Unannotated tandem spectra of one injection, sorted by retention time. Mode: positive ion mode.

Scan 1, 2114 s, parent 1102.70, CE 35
strong (>30%): 665.22 666.20 1044.41 1084.58
medium (5-30%): 485.45 486.35 608.31 647.25 648.37 893.42

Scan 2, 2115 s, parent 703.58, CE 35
strong (>30%): 578.54 685.42
medium (5-30%): 560.40 577.91 684.79

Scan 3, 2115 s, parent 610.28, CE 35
strong (>30%): 397.27 448.20
medium (5-30%): 195.12 236.21 365.23 368.18 398.24 436.13 449.23 577.23

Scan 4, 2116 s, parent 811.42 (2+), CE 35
strong (>30%): 666.09 679.76 680.53 736.31 737.01 1164.47
medium (5-30%): 722.60 788.54 1165.50 1221.43

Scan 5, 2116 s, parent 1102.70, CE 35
strong (>30%): 665.25 666.24 1084.64
medium (5-30%): 485.33 486.26 608.27 647.22 648.34 1044.45 1083.65

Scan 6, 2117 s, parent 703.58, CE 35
strong (>30%): 578.52 685.40
medium (5-30%): 560.56
weak (<5%): 564.47

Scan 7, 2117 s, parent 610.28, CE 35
strong (>30%): 397.18 448.19
medium (5-30%): 195.18 236.13 365.22 368.10 398.28 436.21 449.25 577.18

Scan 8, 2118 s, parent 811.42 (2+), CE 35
strong (>30%): 680.09 736.58
medium (5-30%): 666.09 681.00 723.00 737.43 788.49 1164.46 1165.49 1221.47

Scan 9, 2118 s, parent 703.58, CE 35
strong (>30%): 578.58 685.40
medium (5-30%): 560.41 626.40

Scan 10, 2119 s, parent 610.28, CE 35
strong (>30%): 397.25 448.16
medium (5-30%): 195.09 365.19 368.23 398.28 436.05 449.25 577.25 578.25

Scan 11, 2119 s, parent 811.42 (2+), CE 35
strong (>30%): 680.00 736.57
medium (5-30%): 666.04 680.92 722.64 737.43 788.07 1164.47 1165.47 1221.46

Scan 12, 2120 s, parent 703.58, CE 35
strong (>30%): 578.49 685.19
medium (5-30%): 560.51 626.53

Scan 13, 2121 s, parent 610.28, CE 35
strong (>30%): 397.20 448.19
medium (5-30%): 195.11 236.18 365.16 368.12 398.17 436.10 449.17 577.19

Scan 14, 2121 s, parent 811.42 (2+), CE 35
strong (>30%): 680.06 736.56
medium (5-30%): 665.80 666.48 722.88 737.41 788.07 1065.38 1164.44 1165.45

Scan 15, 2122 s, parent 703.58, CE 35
strong (>30%): 578.58 685.39
medium (5-30%): 560.35

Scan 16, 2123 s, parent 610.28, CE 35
strong (>30%): 397.23 448.16
medium (5-30%): 195.06 365.22 368.25 398.26 436.11 449.19 577.28 578.32

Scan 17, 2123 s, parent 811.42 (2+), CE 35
strong (>30%): 680.01 736.53
medium (5-30%): 666.10 722.30 723.05 737.41 787.95 1164.46 1165.52 1221.38

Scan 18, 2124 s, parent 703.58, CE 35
strong (>30%): 578.55 685.26
medium (5-30%): 560.40

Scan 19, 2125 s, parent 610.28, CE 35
strong (>30%): 397.25 448.21
medium (5-30%): 195.07 236.11 365.24 368.19 398.28 436.16 449.22 577.17

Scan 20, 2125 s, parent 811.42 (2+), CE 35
strong (>30%): 679.72 680.44 736.54
medium (5-30%): 666.01 722.58 737.45 788.04 1164.47 1165.47 1221.42

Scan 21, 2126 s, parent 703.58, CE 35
strong (>30%): 578.53 685.44
medium (5-30%): 560.34 564.45 626.46

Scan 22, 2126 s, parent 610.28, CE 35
strong (>30%): 397.22 448.19
medium (5-30%): 195.08 236.15 365.17 368.09 398.29 436.21 449.20 577.20

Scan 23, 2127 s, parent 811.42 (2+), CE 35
strong (>30%): 679.74 680.44 736.26 736.93
medium (5-30%): 666.09 722.99 788.13 1164.50 1165.49 1222.45

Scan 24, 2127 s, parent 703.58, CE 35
strong (>30%): 578.48 685.26
medium (5-30%): 626.32
weak (<5%): 687.34

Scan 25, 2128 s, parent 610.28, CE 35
strong (>30%): 397.23 448.19
medium (5-30%): 195.14 365.21 368.24 398.20 436.03 449.26 577.20 578.28

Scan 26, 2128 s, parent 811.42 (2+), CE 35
strong (>30%): 680.12 736.67
medium (5-30%): 666.14 680.94 723.00 737.48 788.26 1164.42 1165.47 1222.42

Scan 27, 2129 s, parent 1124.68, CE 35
strong (>30%): 1065.58 1066.57
medium (5-30%): 995.53 1038.55 1105.56 1106.58
weak (<5%): 994.56 1067.54

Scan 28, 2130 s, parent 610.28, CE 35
strong (>30%): 397.18 448.16
medium (5-30%): 195.12 236.18 365.20 368.11 398.19 436.10 449.16 577.22

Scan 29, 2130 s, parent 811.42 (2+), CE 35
strong (>30%): 680.05 736.52
medium (5-30%): 666.09 680.99 722.59 737.44 788.12 1164.45 1165.45 1221.46

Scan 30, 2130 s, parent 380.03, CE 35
strong (>30%): 311.16 312.00
medium (5-30%): 309.99

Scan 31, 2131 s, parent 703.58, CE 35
strong (>30%): 578.52 685.29
medium (5-30%): 560.44

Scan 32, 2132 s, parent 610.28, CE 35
strong (>30%): 397.19 448.14
medium (5-30%): 195.20 365.18 368.17 398.19 436.09 449.25 577.19 578.24

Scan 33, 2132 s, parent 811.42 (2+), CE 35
strong (>30%): 680.06 736.62
medium (5-30%): 666.11 680.92 722.99 737.49 788.46 1164.47 1165.48 1221.50

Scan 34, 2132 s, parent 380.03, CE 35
strong (>30%): 311.94
medium (5-30%): 310.01 311.08

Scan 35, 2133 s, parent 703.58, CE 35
strong (>30%): 578.59 685.31
medium (5-30%): 560.54 626.38

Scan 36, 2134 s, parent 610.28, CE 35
strong (>30%): 397.19 448.19
medium (5-30%): 195.14 236.16 365.22 368.11 398.19 436.18 449.15 577.18

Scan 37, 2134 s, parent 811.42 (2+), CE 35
strong (>30%): 680.04 736.31 737.00 1164.43
medium (5-30%): 665.77 666.47 680.94 723.03 788.12 1165.48

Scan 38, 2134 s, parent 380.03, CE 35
strong (>30%): 311.22 312.00
medium (5-30%): 310.13

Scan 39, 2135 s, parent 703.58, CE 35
strong (>30%): 578.47 685.44
medium (5-30%): 560.54 684.83

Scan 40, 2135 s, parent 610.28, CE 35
strong (>30%): 397.20 448.19
medium (5-30%): 195.16 236.21 365.24 368.20 398.23 436.07 449.28 577.22

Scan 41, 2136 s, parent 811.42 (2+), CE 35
strong (>30%): 679.75 680.48 736.56
medium (5-30%): 666.03 723.11 737.49 788.06 1164.49 1165.46 1221.53

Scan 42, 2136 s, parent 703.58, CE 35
strong (>30%): 578.55 685.40
medium (5-30%): 560.37 684.69

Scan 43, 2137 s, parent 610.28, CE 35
strong (>30%): 397.25 448.22
medium (5-30%): 195.16 236.13 365.24 368.20 398.33 436.08 449.28 577.26

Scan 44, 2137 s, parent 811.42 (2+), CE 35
strong (>30%): 679.82 680.47 736.56
medium (5-30%): 666.04 722.55 737.44 788.12 1164.42 1165.51 1221.48

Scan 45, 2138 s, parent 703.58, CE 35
strong (>30%): 578.48 685.34
medium (5-30%): 560.48

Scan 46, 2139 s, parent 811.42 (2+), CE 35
strong (>30%): 679.79 680.53 736.59
medium (5-30%): 666.06 722.61 737.47 788.53 1164.40 1165.44 1221.50

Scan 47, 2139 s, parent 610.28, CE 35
strong (>30%): 397.24 448.21
medium (5-30%): 195.09 365.24 368.17 398.24 436.10 449.27 577.19 578.30

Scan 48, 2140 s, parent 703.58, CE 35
strong (>30%): 578.48 685.35
medium (5-30%): 560.37
weak (<5%): 626.28

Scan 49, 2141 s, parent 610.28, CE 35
strong (>30%): 397.21 448.13
medium (5-30%): 195.09 365.19 368.17 398.23 436.08 449.19 577.27 578.27

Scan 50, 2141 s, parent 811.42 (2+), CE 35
strong (>30%): 680.02 736.56
medium (5-30%): 665.78 666.52 680.95 722.54 737.45 788.55 1164.47 1165.40

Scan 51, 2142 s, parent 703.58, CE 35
strong (>30%): 578.52 685.30
medium (5-30%): 560.43

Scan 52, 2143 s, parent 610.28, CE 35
strong (>30%): 397.22 448.22
medium (5-30%): 195.14 365.25 368.13 398.20 436.11 449.25 577.21 578.31

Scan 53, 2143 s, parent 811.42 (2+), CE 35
strong (>30%): 666.08 679.76 680.41 736.25 736.95
medium (5-30%): 722.63 788.18 1164.48 1165.46 1221.50

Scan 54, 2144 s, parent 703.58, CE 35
strong (>30%): 578.50 685.33
medium (5-30%): 560.56 626.26

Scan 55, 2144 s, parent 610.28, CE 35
strong (>30%): 397.19 448.19
medium (5-30%): 195.22 236.16 365.23 368.19 398.23 436.11 449.17 577.23

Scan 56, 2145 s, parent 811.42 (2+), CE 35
strong (>30%): 680.05 736.60
medium (5-30%): 665.80 666.48 681.00 722.54 737.46 788.12 1164.44 1165.45

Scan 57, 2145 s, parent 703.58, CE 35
strong (>30%): 578.56 685.32
medium (5-30%): 560.56 626.35

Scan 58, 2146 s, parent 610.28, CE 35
strong (>30%): 397.18 448.16
medium (5-30%): 195.14 365.21 368.20 398.26 436.14 449.22 577.24 578.18

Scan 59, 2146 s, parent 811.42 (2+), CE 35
strong (>30%): 679.75 680.47 736.57
medium (5-30%): 665.76 666.48 722.64 737.43 788.10 1164.46 1165.45

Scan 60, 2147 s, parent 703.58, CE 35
strong (>30%): 578.51 685.31
medium (5-30%): 560.63
weak (<5%): 564.41

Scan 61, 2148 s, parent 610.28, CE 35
strong (>30%): 397.20 448.16
medium (5-30%): 195.12 236.14 365.17 368.14 398.20 436.07 449.26 577.27

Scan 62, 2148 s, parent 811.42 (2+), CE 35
strong (>30%): 680.05 736.55
medium (5-30%): 666.05 722.95 737.47 788.48 1164.39 1165.45 1221.49 1222.43

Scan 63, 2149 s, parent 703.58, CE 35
strong (>30%): 578.50 685.31
medium (5-30%): 560.41

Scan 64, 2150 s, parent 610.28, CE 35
strong (>30%): 397.21 448.14
medium (5-30%): 195.13 365.18 368.15 398.20 436.13 449.15 577.21 578.21

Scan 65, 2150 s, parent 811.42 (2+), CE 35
strong (>30%): 666.07 680.05 736.28 736.93
medium (5-30%): 681.01 722.61 788.14 1164.48 1165.54 1222.50

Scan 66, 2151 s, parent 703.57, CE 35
strong (>30%): 578.43 685.32
medium (5-30%): 560.40 626.36

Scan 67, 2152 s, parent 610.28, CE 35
strong (>30%): 397.21 448.19
medium (5-30%): 195.20 236.10 365.19 368.24 398.25 436.05 449.26 577.24

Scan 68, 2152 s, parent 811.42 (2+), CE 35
strong (>30%): 680.00 736.54
medium (5-30%): 665.78 666.53 680.88 722.64 737.45 788.00 1164.46 1165.51

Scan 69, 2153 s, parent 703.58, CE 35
strong (>30%): 578.55 685.23
medium (5-30%): 560.27
weak (<5%): 626.16

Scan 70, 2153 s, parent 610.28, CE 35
strong (>30%): 397.21 448.21
medium (5-30%): 195.09 365.24 368.20 398.19 436.12 449.28 577.16 578.24

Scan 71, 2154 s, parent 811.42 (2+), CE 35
strong (>30%): 680.07 736.26 736.97
medium (5-30%): 666.06 680.96 722.68 788.09 1164.45 1165.50 1221.49

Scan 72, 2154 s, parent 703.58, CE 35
strong (>30%): 578.40 685.34
medium (5-30%): 560.53

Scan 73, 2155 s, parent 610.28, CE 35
strong (>30%): 397.22 448.15
medium (5-30%): 195.08 365.17 368.17 398.23 436.04 449.19 577.25 578.25

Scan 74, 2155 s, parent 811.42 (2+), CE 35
strong (>30%): 666.51 679.73 680.60 736.27 736.98 1164.47
medium (5-30%): 665.85 722.67 788.06 1165.47

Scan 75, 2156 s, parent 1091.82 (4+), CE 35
strong (>30%): 1055.89 1059.60 1063.78 1072.67 1076.49 1362.81 1393.06 1411.97
medium (5-30%): 506.34 717.86

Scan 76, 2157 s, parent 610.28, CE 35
strong (>30%): 397.24 448.19
medium (5-30%): 195.16 365.25 368.15 398.32 436.14 449.28 577.25 578.29

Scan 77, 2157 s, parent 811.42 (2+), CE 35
strong (>30%): 680.02 736.53
medium (5-30%): 666.04 680.95 722.59 737.41 788.51 1164.50 1165.47 1221.42

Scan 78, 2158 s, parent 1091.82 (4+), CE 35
strong (>30%): 1022.31 1059.04 1105.54 1192.26 1313.74 1362.84
medium (5-30%): 1143.09 1215.24 1221.14 1393.18

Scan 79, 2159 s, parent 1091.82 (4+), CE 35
strong (>30%): 640.44 1013.29 1063.56 1166.40 1168.87 1353.55 1356.98 1383.99 1572.98 1659.77

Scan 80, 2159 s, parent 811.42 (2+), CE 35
strong (>30%): 680.46 736.55
medium (5-30%): 666.07 679.76 722.62 737.34 788.52 1164.48 1165.49 1221.45

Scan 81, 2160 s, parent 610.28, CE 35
strong (>30%): 397.20 448.16
medium (5-30%): 195.18 236.16 365.24 368.15 398.23 436.18 449.21 577.26

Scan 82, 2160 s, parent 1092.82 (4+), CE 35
strong (>30%): 1022.56 1059.07 1105.51 1143.40 1192.35 1221.27 1313.98 1363.11 1392.87 1411.85

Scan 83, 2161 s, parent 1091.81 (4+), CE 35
strong (>30%): 604.22 978.57 1059.27 1105.23 1143.11 1260.63 1316.46 1411.85 1607.70
medium (5-30%): 624.64

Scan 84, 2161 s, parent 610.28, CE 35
strong (>30%): 397.24 448.19
medium (5-30%): 195.07 365.23 368.18 398.19 436.16 449.22 577.21 578.33

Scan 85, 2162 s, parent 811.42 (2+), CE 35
strong (>30%): 679.73 680.45 736.57
medium (5-30%): 666.06 722.58 737.44 788.03 1164.46 1165.52 1221.47

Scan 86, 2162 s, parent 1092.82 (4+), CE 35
strong (>30%): 1059.02 1192.41 1313.87 1362.70
medium (5-30%): 1105.65 1142.91 1143.54 1221.37 1393.05 1411.90

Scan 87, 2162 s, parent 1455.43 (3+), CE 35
strong (>30%): 1036.52 1362.41 1411.50

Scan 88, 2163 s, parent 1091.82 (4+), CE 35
strong (>30%): 1056.27 1059.06 1137.51 1192.02 1326.80 1362.79 1466.28
medium (5-30%): 545.43 1063.59 1075.66

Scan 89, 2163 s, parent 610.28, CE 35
strong (>30%): 397.21 448.16
medium (5-30%): 195.10 236.20 365.22 368.19 398.19 436.09 449.17 577.25

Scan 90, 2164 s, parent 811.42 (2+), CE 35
strong (>30%): 666.04 679.76 680.41 722.61 736.22 736.94 1164.52
medium (5-30%): 788.63 1165.48 1221.49

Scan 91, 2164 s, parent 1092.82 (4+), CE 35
strong (>30%): 1022.41 1059.07 1143.09 1313.92 1362.59 1393.07
medium (5-30%): 1048.80 1105.53 1192.32 1221.38

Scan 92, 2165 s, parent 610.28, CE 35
strong (>30%): 397.22 448.12
medium (5-30%): 195.18 365.17 368.22 398.21 436.12 449.16 577.29 578.37

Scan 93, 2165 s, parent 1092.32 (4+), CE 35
strong (>30%): 880.32 1010.91 1058.95 1059.64 1063.60 1143.33 1362.57 1383.23
medium (5-30%): 536.93 1714.75

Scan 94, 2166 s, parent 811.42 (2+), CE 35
strong (>30%): 679.71 680.46 736.26 737.07
medium (5-30%): 666.12 723.03 788.06 1164.51 1165.49 1222.50

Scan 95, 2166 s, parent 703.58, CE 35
strong (>30%): 578.54 685.38
medium (5-30%): 560.50 626.45

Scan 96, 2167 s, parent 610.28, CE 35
strong (>30%): 397.21 448.20
medium (5-30%): 195.08 236.15 365.26 368.12 398.29 436.16 449.26 577.22

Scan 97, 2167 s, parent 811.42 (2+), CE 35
strong (>30%): 680.47 736.55
medium (5-30%): 666.08 679.74 722.67 737.37 788.05 1164.48 1165.54 1222.54

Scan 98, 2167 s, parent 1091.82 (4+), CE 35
strong (>30%): 486.07 571.99 934.64 959.20 1016.52 1026.89 1061.19 1143.15 1191.64 1537.35

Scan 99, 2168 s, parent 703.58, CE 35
strong (>30%): 578.39 685.38
medium (5-30%): 560.22
weak (<5%): 579.06 626.30

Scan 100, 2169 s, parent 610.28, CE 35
strong (>30%): 397.21 448.19
medium (5-30%): 195.16 365.22 368.14 398.23 436.20 449.21 577.25 578.32

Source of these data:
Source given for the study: Spinacia oleracea
MS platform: LTQ-FT (Thermo Fisher Scientific)
This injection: tissue: leaf; treatment: normal film; cultivar: Wasesaradaakari; organism: Spinacia oleracea
